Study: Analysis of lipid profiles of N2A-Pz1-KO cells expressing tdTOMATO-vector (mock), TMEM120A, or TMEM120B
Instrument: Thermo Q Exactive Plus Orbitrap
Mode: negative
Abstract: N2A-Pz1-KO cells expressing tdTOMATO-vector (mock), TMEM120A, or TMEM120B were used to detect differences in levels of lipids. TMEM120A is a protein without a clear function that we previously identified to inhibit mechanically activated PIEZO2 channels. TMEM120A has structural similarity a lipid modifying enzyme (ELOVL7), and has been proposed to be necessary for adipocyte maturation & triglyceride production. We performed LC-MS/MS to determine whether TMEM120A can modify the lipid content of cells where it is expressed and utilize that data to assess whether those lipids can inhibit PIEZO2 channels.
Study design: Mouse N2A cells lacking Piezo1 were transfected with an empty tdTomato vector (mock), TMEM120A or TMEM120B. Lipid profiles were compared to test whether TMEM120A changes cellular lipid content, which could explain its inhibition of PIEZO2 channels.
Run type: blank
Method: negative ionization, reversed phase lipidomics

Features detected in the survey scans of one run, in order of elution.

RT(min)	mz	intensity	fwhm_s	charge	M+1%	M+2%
20.81	310.9723	2.1e4	13	-	-	-
20.82	239.0958	6.4e4	22	-	-	-
20.82	293.9821	2.1e4	8	-	-	-
20.83	239.9873	2.7e4	19	-	-	-
20.83	239.2019	2.3e4	16	-	-	-
20.83	649.9537	2.0e4	4	-	-	-
20.84	267.1604	2.3e4	21	-	-	-
20.84	227.0927	2.2e4	17	-	-	-
20.84	425.9119	2.2e4	12	-	-	-
20.84	511.9719	2.1e4	38	-	-	-
20.84	263.9940	2.1e4	11	-	-	-
20.84	241.0695	1.9e4	4	-	-	-
20.84	489.8982	1.9e4	7	-	-	-
20.84	347.0423	1.9e4	22	-	-	-
20.85	410.9818	2.1e4	12	-	-	-
20.86	482.2582	2.6e4	11	-	-	-
20.86	426.8894	2.5e4	27	-	-	-
20.87	253.1447	2.5e4	15	-	-	-
20.88	422.9375	2.1e4	12	-	-	-
20.88	261.0382	2.1e4	4	-	-	-
20.89	213.0152	2.0e4	4	-	-	-
20.89	443.1995	1.9e4	6	-	-	-
20.90	422.2066	2.5e4	8	-	-	-
20.90	595.5419	2.2e4	19	-	-	-
20.91	514.0319	4.8e4	206	-	-	-
20.91	591.2892	3.1e4	89	-	-	-
20.91	367.0293	3.0e4	5	-	-	-
20.91	284.0323	2.8e4	4	-	-	-
20.91	223.1341	2.4e4	14	-	-	-
20.92	257.0515	3.1e4	37	-	-	-
20.92	615.9289	3.0e4	12	-	-	-
20.92	475.0305	2.3e4	38	-	-	-
20.93	239.1290	5.9e4	3	-	-	-
20.93	470.2186	2.5e4	29	-	-	-
20.93	678.0398	2.3e4	2	-	-	-
20.94	343.0514	4.9e4	113	-	-	-
20.94	343.9976	2.4e4	24	-	-	-
20.94	204.0265	2.3e4	3	-	-	-
20.94	314.0604	2.2e4	17	-	-	-
20.94	461.1592	1.9e4	15	-	-	-
20.95	483.2188	2.2e4	6	-	-	-
20.95	204.9404	2.7e4	15	-	-	-
20.95	466.8474	2.3e4	3	-	-	-
20.95	503.2059	2.2e4	11	-	-	-
20.96	581.3639	1.9e4	7	-	-	-
20.97	344.8863	2.8e4	70	-	-	-
20.97	213.0150	2.1e4	6	-	-	-
20.98	655.9432	2.0e4	4	-	-	-
20.99	343.1762	2.3e4	12	-	-	-
20.99	229.1082	2.2e4	12	-	-	-
20.99	279.0189	1.9e4	4	-	-	-
21.00	344.1278	2.1e4	8	-	-	-
21.00	320.9018	2.0e4	12	-	-	-
21.01	633.0357	3.0e4	52	-	-	-
21.01	253.1444	1.9e4	2	-	-	-
21.01	233.0433	2.4e4	69	-	-	-
21.01	502.2455	2.3e4	14	-	-	-
21.02	453.0199	2.9e4	94	-	-	-
21.02	216.9559	2.6e4	23	-	-	-
21.02	202.9400	2.4e4	11	-	-	-
21.02	537.0164	2.2e4	8	-	-	-
21.02	259.1188	1.9e4	23	-	-	-
21.02	618.9976	1.9e4	11	-	-	-
21.03	400.2551	3.2e4	36	-	-	-
21.03	595.9225	2.4e4	16	-	-	-
21.03	325.0168	2.3e4	30	-	-	-
21.03	433.0450	2.2e4	8	-	-	-
21.03	259.9087	2.1e4	18	-	-	-
21.03	573.0734	2.0e4	7	-	-	-
21.03	708.8962	2.0e4	10	-	-	-
21.03	210.0385	1.9e4	27	-	-	-
21.03	369.3011	1.9e4	11	-	-	-
21.04	529.2595	2.3e4	12	-	-	-
21.04	365.2366	2.2e4	3	-	-	-
21.05	623.5737	2.5e4	27	-	-	-
21.05	243.1967	2.4e4	18	-	-	-
21.05	387.0041	2.3e4	13	-	-	-
21.05	397.1586	2.3e4	13	-	-	-
21.05	345.1207	2.2e4	4	-	-	-
21.06	429.8772	2.2e4	30	-	-	-
21.07	239.1291	6.6e4	6	-	-	-
21.07	593.0606	5.8e4	84	-	-	-
21.07	299.1492	2.9e4	50	-	-	-
21.07	444.9729	2.6e4	70	-	-	-
21.07	556.9816	2.2e4	12	-	-	-
21.07	698.0271	2.1e4	11	-	-	-
21.07	422.9375	2.1e4	7	-	-	-
21.07	236.9469	2.3e4	4	-	-	-
21.07	243.1239	2.2e4	29	-	-	-
21.07	341.1089	2.0e4	27	-	-	-
21.08	289.9022	2.8e4	13	-	-	-
21.08	253.1447	2.5e4	8	-	-	-
21.08	208.0114	2.5e4	61	-	-	-
21.08	213.0152	2.4e4	5	-	-	-
21.08	367.0293	2.2e4	7	-	-	-
21.08	461.1591	2.1e4	5	-	-	-
21.08	286.9277	2.0e4	10	-	-	-
21.09	503.2058	2.5e4	11	-	-	-
21.09	303.1450	2.0e4	10	-	-	-
21.09	213.0770	2.0e4	10	-	-	-
21.10	209.0796	2.6e4	90	-	-	-
21.10	257.1760	1.9e4	28	-	-	-
21.11	257.2399	7.9e4	6	-	-	-
21.11	312.2990	2.3e4	64	-	-	-
21.11	485.0048	2.2e4	4	-	-	-
21.11	227.1291	2.1e4	19	-	-	-
21.11	431.8742	2.1e4	6	-	-	-
21.12	394.9759	2.6e4	8	-	-	-
21.12	214.1450	2.4e4	9	-	-	-
21.12	259.9087	2.1e4	15	-	-	-
21.13	369.3011	2.3e4	23	-	-	-
21.14	429.1542	3.6e4	92	-	-	-
21.14	213.0150	2.5e4	7	-	-	-
21.14	374.0282	2.2e4	8	-	-	-
21.14	651.0194	2.1e4	26	-	-	-
21.14	529.2592	2.1e4	12	-	-	-
21.14	427.0475	5.6e4	104	-	-	-
21.14	450.2450	4.2e4	7	-	-	-
21.14	544.9660	3.7e4	7	-	-	-
21.14	279.1637	3.6e4	70	-	-	-
21.14	510.2895	2.9e4	13	-	-	-
21.14	595.5419	2.5e4	34	-	-	-
21.14	457.9882	2.4e4	8	-	-	-
21.14	391.0041	2.0e4	19	-	-	-
21.15	239.1290	6.5e4	5	-	-	-
21.15	265.0388	3.5e4	94	-	-	-
21.16	645.2612	2.0e4	5	-	-	-
21.17	299.2229	2.7e4	79	-	-	-
21.17	365.2367	2.4e4	27	-	-	-
21.17	482.2975	2.3e4	36	-	-	-
21.17	348.1543	2.2e4	12	-	-	-
21.17	239.0918	2.0e4	6	-	-	-
21.17	489.8984	1.9e4	4	-	-	-
21.18	223.1341	2.7e4	44	-	-	-
21.18	316.0598	2.5e4	12	-	-	-
21.18	254.2209	2.4e4	33	-	-	-
21.19	344.0873	3.9e4	18	-	-	-
21.19	611.2771	3.4e4	5	-	-	-
21.19	467.3031	2.2e4	41	-	-	-
21.19	671.0065	2.2e4	9	-	-	-
21.19	426.0009	2.2e4	6	-	-	-
21.19	564.9593	2.1e4	13	-	-	-
21.20	341.2697	2.4e4	47	-	-	-
21.20	443.1996	2.2e4	31	-	-	-
21.20	504.2167	2.0e4	18	-	-	-
21.20	313.1916	2.5e4	3	-	-	-
21.20	557.1780	2.0e4	6	-	-	-
21.21	320.9017	2.5e4	6	-	-	-
21.21	289.9983	1.9e4	5	-	-	-
21.22	425.2759	2.4e4	39	-	-	-
21.22	487.9275	2.3e4	18	-	-	-
21.22	202.9399	2.3e4	6	-	-	-
21.22	290.9689	2.2e4	10	-	-	-
21.22	212.9885	1.9e4	5	-	-	-
21.23	400.9530	5.3e4	339	-	-	-
21.23	450.0093	2.5e4	29	-	-	-
21.23	367.0293	2.4e4	10	-	-	-
21.23	489.8724	2.0e4	9	-	-	-
21.24	527.3225	2.2e4	3	-	-	-
21.24	315.1813	1.9e4	5	-	-	-
21.25	408.1908	3.0e4	65	-	-	-
21.25	285.9503	2.3e4	22	-	-	-
21.25	321.9244	2.2e4	12	-	-	-
21.25	636.0103	2.1e4	17	-	-	-
21.25	371.9053	1.9e4	6	-	-	-
21.26	481.2548	8.3e4	220	-	-	-
21.26	595.9224	2.3e4	6	-	-	-
21.26	328.9788	2.2e4	21	-	-	-
21.26	502.2455	2.2e4	9	-	-	-
21.26	431.8743	2.1e4	6	-	-	-
21.26	313.1917	2.9e4	8	-	-	-
21.26	425.9120	2.4e4	25	-	-	-
21.26	655.9432	2.1e4	10	-	-	-
21.26	269.0131	2.1e4	6	-	-	-
21.26	341.1289	1.9e4	16	-	-	-
21.27	665.3551	2.1e4	8	-	-	-
21.27	556.9817	1.9e4	6	-	-	-
21.28	509.2860	6.8e4	256	-	-	-
21.28	341.2229	3.2e4	53	-	-	-
21.28	313.0613	2.9e4	89	-	-	-
21.28	289.9928	2.5e4	48	-	-	-
21.29	267.1604	2.5e4	30	-	-	-
21.29	213.1134	2.3e4	31	-	-	-
21.29	397.1586	2.3e4	5	-	-	-
21.29	343.9976	2.2e4	7	-	-	-
21.29	243.1967	1.9e4	10	-	-	-
21.30	466.8476	2.6e4	29	-	-	-
21.30	213.0770	2.3e4	8	-	-	-
21.30	248.0802	2.0e4	11	-	-	-
21.30	213.0153	1.9e4	6	-	-	-
21.31	450.0094	2.2e4	9	-	-	-
21.31	310.9722	2.2e4	26	-	-	-
21.31	422.9375	2.2e4	25	-	-	-
21.31	245.1032	2.0e4	9	-	-	-
21.31	539.5044	2.0e4	5	-	-	-
21.32	475.0305	2.4e4	62	-	-	-
21.32	264.0435	2.1e4	7	-	-	-
21.33	430.9465	3.1e4	57	-	-	-
21.33	571.9909	3.0e4	7	-	-	-
21.33	236.9469	2.1e4	5	-	-	-
